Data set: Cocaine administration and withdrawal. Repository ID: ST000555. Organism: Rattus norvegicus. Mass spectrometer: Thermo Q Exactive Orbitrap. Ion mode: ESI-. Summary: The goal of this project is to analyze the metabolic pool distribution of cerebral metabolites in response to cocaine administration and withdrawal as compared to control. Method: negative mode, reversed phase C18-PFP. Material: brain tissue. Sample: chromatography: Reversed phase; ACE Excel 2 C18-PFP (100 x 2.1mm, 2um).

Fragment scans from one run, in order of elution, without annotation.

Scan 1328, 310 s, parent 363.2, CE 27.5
173.1 : 23
231.2 : 20
247.2 : 12
256.5 : 13
260.1 : 38
318.2 : 33
319.2 : 100
319.9 : 13
327.1 : 21
345.5 : 28

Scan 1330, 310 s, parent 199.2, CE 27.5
181.1 : 1
199.2 : 100

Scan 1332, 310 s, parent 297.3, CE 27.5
169.2 : 5
183.1 : 1
185.1 : 100
186.0 : 8
197.1 : 3
251.1 : 1
279.2 : 48
280.2 : 7

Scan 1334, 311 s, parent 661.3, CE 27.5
245.0 : 6
279.3 : 2
307.1 : 7
433.2 : 100
434.3 : 20
489.4 : 8
507.3 : 28
508.4 : 5
569.3 : 12
570.4 : 2

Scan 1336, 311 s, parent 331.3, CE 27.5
279.3 : 3
313.4 : 100
314.3 : 14
331.2 : 3

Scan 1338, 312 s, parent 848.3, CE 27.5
447.1 : 6
700.7 : 21
701.7 : 25
727.5 : 100
728.5 : 17
771.4 : 19
786.0 : 6
786.7 : 45
797.8 : 4
798.7 : 4

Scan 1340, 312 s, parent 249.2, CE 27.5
82.9 : 1
150.2 : 1
151.1 : 6
204.5 : 9
205.1 : 100
229.1 : 3
230.1 : 1
231.3 : 18
247.2 : 1

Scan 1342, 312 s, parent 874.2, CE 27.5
712.5 : 3
725.7 : 13
726.7 : 100
741.7 : 5
752.7 : 11
753.6 : 11
796.4 : 10
797.6 : 6
811.7 : 4
812.6 : 6

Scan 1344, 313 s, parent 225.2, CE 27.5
207.3 : 6
225.2 : 100

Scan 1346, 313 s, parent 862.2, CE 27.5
700.7 : 26
713.6 : 65
714.6 : 38
739.7 : 100
740.5 : 51
741.6 : 17
798.6 : 73
799.6 : 40
800.7 : 34
824.5 : 32

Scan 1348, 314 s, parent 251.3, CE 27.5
151.1 : 2
152.1 : 3
205.2 : 11
206.2 : 100
207.2 : 8
230.2 : 2
232.2 : 10
233.1 : 2
248.1 : 6

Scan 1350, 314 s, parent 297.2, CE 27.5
139.0 : 20
155.1 : 17
182.9 : 100
184.1 : 76
185.1 : 9
233.1 : 8
253.2 : 84
254.3 : 14
279.3 : 8
297.1 : 33

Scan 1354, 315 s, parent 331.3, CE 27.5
313.3 : 100
314.3 : 19
331.3 : 4

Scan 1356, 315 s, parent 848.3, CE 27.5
447.3 : 3
699.8 : 5
700.7 : 18
701.6 : 28
727.5 : 100
728.5 : 16
771.4 : 18
786.6 : 52
797.6 : 3
798.8 : 4

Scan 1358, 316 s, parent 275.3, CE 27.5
177.2 : 12
231.2 : 100
257.2 : 7

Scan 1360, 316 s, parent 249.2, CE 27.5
151.0 : 6
205.1 : 100
229.0 : 2
231.1 : 5

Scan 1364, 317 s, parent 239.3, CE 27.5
96.9 : 1
127.1 : 1
221.2 : 20
222.0 : 4
223.2 : 1
239.2 : 100

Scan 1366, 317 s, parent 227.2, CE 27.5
153.0 : 1
209.2 : 3
227.2 : 100

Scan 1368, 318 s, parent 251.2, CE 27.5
83.0 : 1
215.2 : 3
231.2 : 6
233.2 : 100
234.3 : 5
251.2 : 8

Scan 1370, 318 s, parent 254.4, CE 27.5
197.2 : 17
209.0 : 3
211.2 : 8
233.4 : 6
234.4 : 27
235.5 : 7
237.0 : 4
238.1 : 64
239.0 : 9
254.3 : 100

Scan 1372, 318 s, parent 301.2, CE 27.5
203.2 : 5
257.2 : 100
283.2 : 3

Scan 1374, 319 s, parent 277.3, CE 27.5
163.1 : 1
179.1 : 8
191.1 : 3
233.2 : 100
234.2 : 14
241.8 : 2
257.2 : 5
259.3 : 23
260.4 : 4
275.3 : 6

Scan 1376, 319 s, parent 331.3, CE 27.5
313.3 : 100
314.4 : 24
331.3 : 5

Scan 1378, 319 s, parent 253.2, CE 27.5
177.2 : 1
233.0 : 1
235.2 : 17
236.2 : 3
253.2 : 100

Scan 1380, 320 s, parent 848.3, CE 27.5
253.2 : 5
699.9 : 6
700.8 : 26
701.6 : 21
727.5 : 100
728.5 : 14
771.4 : 14
786.5 : 49
797.7 : 4
798.7 : 6

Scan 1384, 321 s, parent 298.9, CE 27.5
197.1 : 10
227.1 : 3
252.3 : 5
253.3 : 100
254.2 : 7
263.3 : 6
267.2 : 9
280.5 : 17
281.2 : 62
283.1 : 18

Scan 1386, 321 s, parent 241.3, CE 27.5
223.3 : 9
224.1 : 1
241.1 : 100

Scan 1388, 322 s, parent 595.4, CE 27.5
223.0 : 4
241.1 : 40
242.0 : 2
279.2 : 100
280.2 : 20
315.1 : 44
316.1 : 4
333.1 : 2
415.2 : 61
416.3 : 11

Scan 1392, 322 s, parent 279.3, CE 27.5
243.2 : 2
259.2 : 4
261.2 : 100
262.2 : 15
279.3 : 2

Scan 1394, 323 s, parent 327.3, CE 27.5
191.1 : 10
229.2 : 2
249.2 : 1
283.2 : 100
309.2 : 1

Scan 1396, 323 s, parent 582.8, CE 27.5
279.2 : 100
280.3 : 13
526.5 : 3

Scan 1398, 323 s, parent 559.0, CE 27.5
427.4 : 100
428.4 : 30
541.7 : 2

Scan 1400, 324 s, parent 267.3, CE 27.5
83.1 : 10
142.1 : 3
155.3 : 9
169.1 : 3
209.2 : 2
231.1 : 10
249.3 : 89
267.2 : 100

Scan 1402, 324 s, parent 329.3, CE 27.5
231.2 : 11
251.3 : 5
285.3 : 100
286.3 : 11
311.2 : 6
312.3 : 1

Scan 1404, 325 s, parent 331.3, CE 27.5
231.2 : 1
232.3 : 3
252.4 : 1
286.2 : 66
287.3 : 5
312.4 : 4
313.4 : 100
314.3 : 23
331.3 : 5

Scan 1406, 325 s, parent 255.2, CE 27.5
227.2 : 1
237.3 : 10
238.2 : 1
255.2 : 100

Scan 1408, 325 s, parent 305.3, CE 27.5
191.1 : 2
205.1 : 4
207.2 : 12
261.2 : 100
262.3 : 17
285.2 : 4
286.0 : 2
287.3 : 26
288.3 : 7
303.4 : 2

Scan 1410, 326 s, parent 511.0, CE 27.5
226.9 : 50
255.3 : 100
281.2 : 30
283.1 : 27
392.3 : 33
424.3 : 49
443.2 : 26
453.4 : 75
467.3 : 37
494.6 : 50

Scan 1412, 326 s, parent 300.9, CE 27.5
254.4 : 52
256.9 : 87
258.3 : 19
268.2 : 32
273.2 : 65
282.3 : 100
283.3 : 54
284.8 : 37
285.6 : 19
301.2 : 43

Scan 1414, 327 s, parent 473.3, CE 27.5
205.2 : 69
206.1 : 11
267.1 : 17
416.2 : 4
443.3 : 16
444.4 : 7
457.3 : 84
458.3 : 67
459.4 : 11
473.4 : 100

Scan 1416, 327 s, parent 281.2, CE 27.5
83.5 : 2
97.1 : 5
124.9 : 2
263.2 : 100
264.2 : 13
281.2 : 43

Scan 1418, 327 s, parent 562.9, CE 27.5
297.3 : 37
325.5 : 46
427.1 : 30
428.7 : 74
429.5 : 100
430.3 : 54
431.1 : 17
460.5 : 15
519.4 : 31
544.4 : 19

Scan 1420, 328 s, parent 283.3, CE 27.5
94.9 : 1
125.0 : 2
139.3 : 3
170.4 : 2
183.3 : 2
263.0 : 1
264.3 : 100
265.3 : 14
283.3 : 17

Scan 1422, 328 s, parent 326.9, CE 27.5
183.0 : 5
185.0 : 5
227.2 : 4
281.0 : 4
291.2 : 4
295.2 : 3
309.3 : 100
310.3 : 12
311.3 : 3
312.2 : 4

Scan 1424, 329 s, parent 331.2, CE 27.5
233.2 : 2
287.3 : 10
313.4 : 100
314.3 : 19
331.3 : 5

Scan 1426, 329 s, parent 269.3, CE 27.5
151.9 : 1
251.1 : 53
252.2 : 8
269.2 : 100

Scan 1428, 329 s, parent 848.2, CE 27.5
700.7 : 55
701.6 : 30
726.9 : 16
727.6 : 100
728.5 : 13
771.4 : 25
785.7 : 8
786.5 : 55
797.7 : 7
798.6 : 10

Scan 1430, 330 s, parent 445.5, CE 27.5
191.1 : 10
295.3 : 5
313.3 : 100
314.3 : 21
331.3 : 4
332.3 : 1
415.4 : 31
416.4 : 11
427.3 : 12
428.5 : 5

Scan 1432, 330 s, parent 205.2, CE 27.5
189.1 : 4
190.2 : 1
205.1 : 100

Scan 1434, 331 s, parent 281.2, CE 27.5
154.9 : 1
169.3 : 2
223.5 : 1
225.4 : 1
248.1 : 2
251.0 : 2
263.3 : 100
264.3 : 13
265.5 : 1
281.3 : 29

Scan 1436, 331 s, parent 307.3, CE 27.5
235.1 : 2
261.2 : 2
263.4 : 2
264.3 : 2
271.4 : 6
279.3 : 4
287.4 : 4
288.6 : 4
289.2 : 100
290.3 : 20

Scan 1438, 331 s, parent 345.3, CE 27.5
313.3 : 100
314.3 : 22
327.3 : 4
331.3 : 6
332.3 : 1

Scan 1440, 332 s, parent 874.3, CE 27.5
725.8 : 10
726.7 : 100
727.6 : 6
741.7 : 52
742.8 : 30
752.7 : 13
753.6 : 13
796.5 : 11
797.6 : 7
812.6 : 7

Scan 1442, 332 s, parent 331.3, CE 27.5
313.3 : 100
314.3 : 21
331.3 : 5

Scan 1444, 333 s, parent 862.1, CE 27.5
699.8 : 15
712.8 : 24
713.6 : 62
739.6 : 100
740.3 : 39
783.7 : 16
798.5 : 81
800.6 : 83
801.6 : 20
824.6 : 30

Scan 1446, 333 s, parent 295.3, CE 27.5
96.9 : 5
197.2 : 8
237.1 : 17
275.1 : 6
277.2 : 100
278.3 : 12
280.2 : 8
281.1 : 7
291.1 : 6
295.2 : 47

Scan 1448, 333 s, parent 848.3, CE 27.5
447.3 : 3
699.4 : 3
700.7 : 39
701.6 : 28
727.5 : 100
728.5 : 14
771.5 : 18
786.5 : 56
797.6 : 6
798.7 : 7

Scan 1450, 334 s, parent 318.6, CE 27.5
229.1 : 4
231.4 : 3
273.5 : 7
285.2 : 6
297.3 : 14
298.6 : 100
299.6 : 24
301.2 : 3
304.6 : 2
318.7 : 9

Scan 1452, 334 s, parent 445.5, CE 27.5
191.1 : 9
295.3 : 4
313.3 : 100
314.3 : 21
331.3 : 4
332.4 : 1
415.3 : 34
416.4 : 10
427.5 : 13
428.3 : 5

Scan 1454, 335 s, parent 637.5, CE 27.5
316.9 : 10
318.2 : 78
417.4 : 14
505.4 : 100
506.4 : 21
589.7 : 9
603.1 : 9
604.6 : 10
606.5 : 15
618.7 : 18
